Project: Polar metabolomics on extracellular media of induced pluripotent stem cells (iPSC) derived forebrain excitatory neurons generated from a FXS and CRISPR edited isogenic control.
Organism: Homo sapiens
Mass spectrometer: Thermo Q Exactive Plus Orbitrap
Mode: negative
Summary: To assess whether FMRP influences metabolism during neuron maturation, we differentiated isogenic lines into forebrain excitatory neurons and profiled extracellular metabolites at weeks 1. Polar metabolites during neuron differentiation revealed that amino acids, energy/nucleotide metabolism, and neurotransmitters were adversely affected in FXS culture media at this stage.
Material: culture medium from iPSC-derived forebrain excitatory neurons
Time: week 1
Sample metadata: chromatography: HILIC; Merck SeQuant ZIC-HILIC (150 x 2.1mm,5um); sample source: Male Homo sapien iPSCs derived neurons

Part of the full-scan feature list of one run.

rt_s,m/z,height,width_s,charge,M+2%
497,325.126,8.6e5,10,-,-
498,124.006,1.4e6,14,-,-
498,127.050,1.2e6,14,1,-
498,113.023,1.1e6,27,-,-
498,322.114,6.0e5,15,1,1
498,101.023,5.3e5,33,-,-
498,121.028,3.2e5,146,-,-
499,145.061,1.4e7,14,1,-
499,193.035,9.3e6,14,1,2
499,313.113,7.6e5,10,1,1
499,131.035,4.1e5,6,-,-
499,175.024,3.6e5,14,-,-
499,167.043,3.4e5,17,-,-
501,128.034,1.3e6,27,1,-
502,93.033,4.9e5,7,-,-
506,487.179,1.4e6,11,1,4
506,266.088,1.2e6,13,-,-
507,146.045,5.1e5,14,1,-
508,131.045,8.6e5,16,1,-
508,93.033,5.0e5,25,-,-
511,341.109,1.9e6,13,1,3
511,404.105,5.4e5,13,-,-
511,473.163,4.4e5,10,1,4
512,496.179,1.2e6,14,1,-
517,104.034,2.1e6,6,-,-
517,107.035,2.0e6,23,-,-
517,83.024,5.4e5,14,-,-
517,91.029,4.7e5,16,-,-
520,104.034,7.2e6,4,-,-
520,446.152,7.8e5,13,1,-
524,114.055,1.0e6,20,-,-
524,118.050,8.1e5,25,-,-
526,281.087,1.1e6,17,1,1
527,104.034,1.2e7,10,1,-
527,231.060,2.0e6,14,1,1
527,74.023,1.9e6,16,1,-
527,189.012,4.6e5,16,-,-
528,106.040,3.9e6,6,-,-
530,151.062,5.3e5,12,-,-
531,107.035,3.0e6,17,-,-
531,131.035,8.9e5,14,-,-
531,122.035,6.2e5,16,-,-
531,118.040,6.2e5,14,-,-
531,136.051,5.7e5,19,-,-
531,133.051,5.3e5,17,-,-
531,120.056,5.1e5,17,-,-
531,130.040,4.6e5,16,-,-
531,174.040,4.5e5,13,1,-
531,105.045,3.7e5,20,-,-
531,108.019,3.3e5,14,-,-
533,126.935,3.7e5,28,-,-
539,80.964,3.6e5,7,-,-
539,136.043,3.2e5,13,-,-
540,94.979,2.3e6,55,-,-
540,90.970,3.0e5,65,-,-
541,93.033,5.0e5,17,-,-
546,90.970,3.1e5,9,-,-
549,126.935,3.1e5,25,-,-
549,294.084,9.4e5,13,1,3
552,87.007,3.1e5,17,-,-
555,112.039,5.3e5,23,1,-
555,82.029,3.5e5,16,-,-
556,145.051,1.4e6,22,1,-
556,131.035,9.1e5,22,-,-
556,83.024,8.2e5,28,-,-
556,91.029,6.8e5,26,1,-
556,148.051,6.7e5,31,-,-
556,122.035,6.2e5,23,-,-
556,130.040,5.3e5,33,-,-
556,172.957,3.6e5,32,-,-
556,90.970,3.4e5,26,-,-
556,81.044,3.4e5,29,-,-
556,108.019,3.1e5,19,-,-
556,124.051,3.0e5,17,-,-
559,90.008,4.8e5,32,-,-
565,106.040,5.2e6,13,-,-
565,82.029,3.6e5,19,-,-
568,132.056,8.8e5,7,-,-
569,72.992,3.8e5,10,-,-
569,80.964,3.5e5,13,-,-
571,114.055,6.9e5,7,-,-
571,93.033,4.9e5,26,-,-
571,85.028,4.4e5,10,-,-
572,103.002,8.1e5,10,-,-
572,101.023,6.9e5,10,-,-
573,116.071,2.3e6,23,-,-
576,103.002,1.0e6,7,-,-
576,193.026,3.6e5,15,-,-
578,101.023,8.4e5,10,-,-
578,72.992,5.6e5,4,-,-
578,163.024,5.3e5,25,-,-
578,410.064,4.4e5,29,-,-
579,107.035,2.1e6,7,-,-
579,85.028,6.5e5,16,-,-
581,193.035,5.1e7,23,1,2
581,113.023,3.9e6,23,1,1
581,131.034,2.3e6,23,1,-
581,175.024,1.8e6,22,1,-
581,387.079,1.2e6,20,1,4
581,603.091,7.8e5,21,1,-
581,394.068,5.4e5,16,-,-
581,71.012,3.8e5,7,-,-
581,625.086,3.4e5,22,-,-
581,409.060,3.2e6,29,-,-
581,395.064,2.2e6,16,1,4
582,133.013,8.8e5,20,-,-
582,157.013,4.6e5,23,1,-
584,103.002,9.5e5,7,-,-
584,93.033,5.4e5,4,-,-
585,101.023,8.8e5,9,-,-
587,116.071,2.3e6,76,-,-
587,89.023,1.1e6,65,-,-
588,126.935,4.0e5,42,-,-
594,179.055,1.1e6,15,1,-
594,101.023,4.0e5,12,-,-
598,83.024,7.0e5,20,-,-
598,136.051,4.3e5,23,-,-
601,90.970,3.4e5,17,-,-
605,166.053,4.4e5,12,-,-
610,94.979,2.1e6,115,-,-
610,154.061,2.0e6,32,-,-
610,132.056,1.2e6,22,-,-
610,118.040,6.3e5,9,1,-
610,76.969,4.8e5,13,-,-
611,131.035,7.7e5,9,-,-
611,114.055,5.5e5,7,-,-
611,91.029,5.5e5,65,1,-
611,122.035,5.3e5,26,-,-
611,93.033,4.9e5,71,-,-
611,147.067,3.7e5,54,1,7
611,263.125,4.4e5,12,1,1
613,281.108,6.3e5,28,-,-
617,90.970,3.6e5,12,-,-
620,114.055,5.4e5,13,-,-
620,82.028,3.3e5,31,-,-
623,263.097,5.9e5,36,1,5
626,90.970,3.7e5,4,-,-
630,90.970,3.5e5,15,-,-
639,132.056,9.7e5,12,-,-
639,114.055,5.1e5,9,-,-
645,130.086,2.7e6,93,-,-
645,114.055,5.7e5,10,-,-
649,132.056,1.0e6,6,-,-
649,90.008,3.7e5,23,-,-
650,96.959,1.0e6,4,-,-
655,83.024,6.0e5,6,-,-
655,254.991,5.6e5,12,1,1
655,114.055,5.4e5,10,-,-
655,136.051,4.1e5,25,-,-
656,96.959,3.1e7,6,-,-
658,80.964,3.3e5,31,-,-
661,83.024,7.9e5,10,-,-
661,96.962,3.3e5,10,-,-
661,96.955,3.1e5,6,-,-
662,194.927,1.1e7,13,1,9
662,98.955,2.0e6,15,-,-
662,216.909,1.1e6,18,-,-
662,98.963,3.9e5,13,-,-
662,126.935,3.9e5,31,-,-
662,97.958,3.6e5,13,-,-
664,96.959,4.3e7,9,-,-
665,91.029,3.1e5,6,-,-
667,174.937,9.2e5,18,-,-
669,118.941,3.3e5,26,-,-
672,80.964,3.0e5,10,-,-
684,114.055,6.4e5,89,1,-
684,76.969,4.0e5,57,-,-
687,136.051,4.6e5,12,-,-
693,90.970,3.7e5,45,-,-
700,118.040,6.7e5,13,1,-
700,171.067,6.2e5,54,-,-
700,105.045,4.6e5,48,1,71
700,175.062,4.6e5,42,-,-
700,162.066,3.5e5,36,-,-
700,172.062,3.1e5,54,-,-
706,107.035,3.8e6,46,1,-
706,109.040,1.8e6,44,1,-
706,145.051,1.7e6,32,1,4
706,132.056,1.7e6,25,1,3
706,131.035,1.3e6,33,1,-
706,83.024,1.3e6,15,1,-
706,148.051,9.7e5,15,1,-
706,122.035,9.3e5,32,1,-
706,91.029,8.8e5,60,1,-
706,134.035,7.6e5,16,1,5
706,136.051,7.6e5,12,1,-
706,157.051,7.4e5,46,1,-
706,163.062,7.3e5,15,-,-
706,118.040,7.0e5,33,-,-
706,92.024,6.9e5,15,-,-
706,130.040,6.6e5,44,-,-
706,133.051,6.2e5,48,1,24
706,120.056,6.2e5,26,1,-
706,90.008,6.1e5,29,-,-
706,159.067,5.8e5,52,-,-
706,108.019,4.9e5,6,-,-
706,82.029,4.9e5,44,-,-
706,107.024,4.9e5,13,-,-
706,186.078,4.6e5,48,-,-
706,150.066,4.5e5,32,-,-
706,93.008,4.4e5,12,-,-
706,121.040,4.3e5,45,-,-
706,147.067,4.2e5,54,-,-
706,81.044,4.2e5,19,-,-
706,124.051,4.2e5,32,-,-
706,189.078,3.6e5,52,-,-
706,82.040,3.6e5,23,-,-
706,95.024,3.6e5,15,-,-
706,111.019,3.5e5,46,-,-
706,149.046,3.5e5,30,-,-
706,98.023,3.4e5,374,-,-
706,187.062,3.4e5,33,-,-
706,202.073,3.4e5,13,-,-
706,110.035,3.2e5,44,-,-
706,146.035,3.1e5,13,-,-
706,177.077,3.0e5,15,-,-
706,160.051,3.0e5,19,-,-
706,161.046,3.0e5,41,-,-
712,132.056,1.0e6,16,-,-
712,136.051,3.8e5,9,-,-
715,90.008,3.2e5,4,-,-
719,116.071,1.5e6,114,-,-
719,90.970,3.9e5,39,-,-
719,80.964,3.0e5,39,-,-
723,116.927,5.0e5,16,-,-
723,240.871,3.9e5,51,-,-
728,166.053,4.8e5,118,-,-
733,106.040,5.6e6,36,-,-
733,132.056,1.5e6,13,-,-
733,122.035,8.1e5,12,1,-
733,116.927,8.0e5,10,-,-
733,136.051,6.2e5,10,-,-
733,90.008,4.9e5,20,-,-
733,81.044,3.3e5,29,-,-
741,116.927,9.8e5,10,-,-
741,132.056,8.6e5,7,-,-
747,89.023,5.7e5,92,-,-
747,126.935,3.8e5,12,-,-
748,132.056,1.3e6,19,-,-
748,136.051,4.4e5,13,-,-
748,92.024,3.7e5,20,-,-
749,80.964,3.1e5,23,-,-
754,130.086,2.1e6,43,-,-
754,136.051,3.4e5,7,-,-
760,154.061,6.5e5,23,-,-
761,145.097,4.8e6,17,1,-
762,116.927,1.0e6,19,-,-
762,313.186,3.1e5,19,1,1
765,136.051,3.1e5,10,1,-
767,94.979,1.8e6,77,-,-
767,89.023,5.5e5,10,-,-
771,114.055,5.4e5,6,-,-
774,107.035,1.2e6,19,-,-
774,132.056,5.5e5,10,-,-
774,91.029,3.3e5,14,-,-
777,116.927,1.8e6,14,-,-
780,132.056,5.8e5,9,-,-
780,76.969,3.3e5,6,-,-
783,130.086,1.8e6,7,-,-
784,126.935,3.1e5,9,-,-
786,90.970,3.3e5,9,-,-
787,172.957,2.9e5,69,-,-
790,107.035,1.7e6,12,-,-
790,94.979,1.7e6,68,-,-
790,91.029,4.0e5,12,-,-
793,173.104,4.5e6,23,1,-
794,130.086,1.8e6,100,-,-
794,131.082,1.1e6,22,1,-
796,126.935,3.0e5,10,-,-
797,80.964,3.1e5,70,-,-
799,114.055,5.5e5,7,-,-
803,89.023,5.2e5,12,-,-
803,126.935,3.4e5,6,-,-
806,114.055,7.0e5,7,-,-
806,83.024,5.2e5,43,-,-
806,136.051,3.5e5,26,1,-
807,166.053,3.8e5,30,-,-
809,132.056,9.7e5,25,-,-
809,91.029,4.6e5,14,-,-
813,90.970,3.8e5,6,-,-
819,90.970,4.0e5,6,-,-
823,90.970,3.8e5,12,-,-
826,116.927,2.5e6,49,-,-
826,166.053,4.6e5,20,-,-
828,121.051,4.3e5,28,-,-
833,116.071,1.2e6,13,-,-
835,136.051,3.8e5,9,-,-
841,117.928,3.7e5,46,-,-
848,83.024,7.1e5,68,-,-
848,91.029,5.5e5,71,-,-
848,122.035,5.5e5,52,1,-
848,117.927,4.4e5,6,-,-
848,92.024,4.2e5,36,-,-
848,82.028,3.4e5,74,-,-
849,90.970,4.4e5,13,-,-
852,117.927,5.0e5,6,-,-
854,106.040,3.8e6,89,-,-
854,107.035,2.2e6,61,-,-
854,132.056,1.1e6,23,-,-
854,131.035,8.2e5,32,-,-
854,118.040,5.4e5,32,-,-
854,121.051,4.8e5,32,-,-
854,130.040,4.6e5,32,1,-
858,116.071,1.2e6,25,-,-
858,122.035,5.5e5,17,-,-
858,136.051,4.0e5,23,-,-
858,133.051,3.8e5,16,-,-
867,89.023,6.0e5,58,-,-
868,117.927,5.5e5,10,-,-
871,114.055,6.1e5,30,-,-
875,136.051,3.9e5,6,-,-
883,114.055,6.5e5,12,-,-
884,116.071,1.1e6,42,-,-
884,117.927,5.7e5,16,-,-
884,90.970,4.3e5,6,-,-
884,136.051,3.5e5,9,-,-
884,111.019,3.0e5,13,-,-
887,107.035,1.5e6,13,-,-
894,90.970,3.9e5,4,-,-
896,94.979,1.5e6,54,-,-
896,114.055,6.6e5,6,-,-
896,117.927,5.8e5,12,-,-
897,80.964,3.0e5,16,-,-
899,90.970,4.2e5,6,-,-
900,116.927,5.1e6,90,-,-
900,107.035,1.6e6,6,-,-
900,136.051,3.5e5,4,-,-
906,117.928,6.0e5,7,-,-
913,130.086,1.7e6,83,-,-
913,116.071,1.1e6,6,-,-
913,90.970,3.9e5,9,-,-
913,80.964,3.3e5,22,-,-
915,136.051,4.4e5,7,-,-
916,106.040,3.7e6,13,-,-
916,107.035,2.3e6,15,-,-
916,94.979,1.4e6,17,-,-
916,132.056,1.0e6,26,-,-
916,92.024,4.2e5,52,-,-
919,117.928,6.0e5,17,-,-
922,94.979,1.3e6,13,-,-
922,116.071,1.0e6,7,-,-
926,136.051,4.2e5,12,-,-
928,132.056,9.6e5,19,-,-
929,90.970,4.3e5,7,-,-
931,126.935,3.5e5,31,-,-
931,98.023,3.1e5,81,-,-
932,116.071,1.2e6,10,-,-
934,90.970,4.1e5,7,-,-
938,143.915,4.3e5,6,-,-
941,114.055,6.1e5,58,-,-
945,116.071,9.7e5,12,-,-
945,83.024,8.4e5,55,1,-
945,136.051,4.4e5,15,-,-
945,90.970,4.3e5,12,-,-
945,111.019,3.1e5,61,-,-
947,132.056,9.1e5,6,-,-
950,117.927,6.0e5,16,-,-
952,132.056,8.1e5,7,-,-
954,90.970,4.1e5,9,-,-
957,116.071,9.5e5,4,-,-
957,80.964,3.1e5,12,-,-
961,116.071,8.7e5,12,-,-
963,82.029,4.1e5,78,-,-
964,132.056,1.1e6,10,-,-
966,94.979,1.4e6,32,-,-
966,80.964,3.3e5,9,-,-
967,108.019,3.4e5,32,-,-
970,106.040,5.0e6,54,-,-
970,132.056,1.5e6,6,-,-
970,91.029,7.3e5,78,-,-
970,136.051,7.0e5,29,-,-
970,118.040,6.0e5,9,-,-
983,136.051,5.0e5,6,-,-
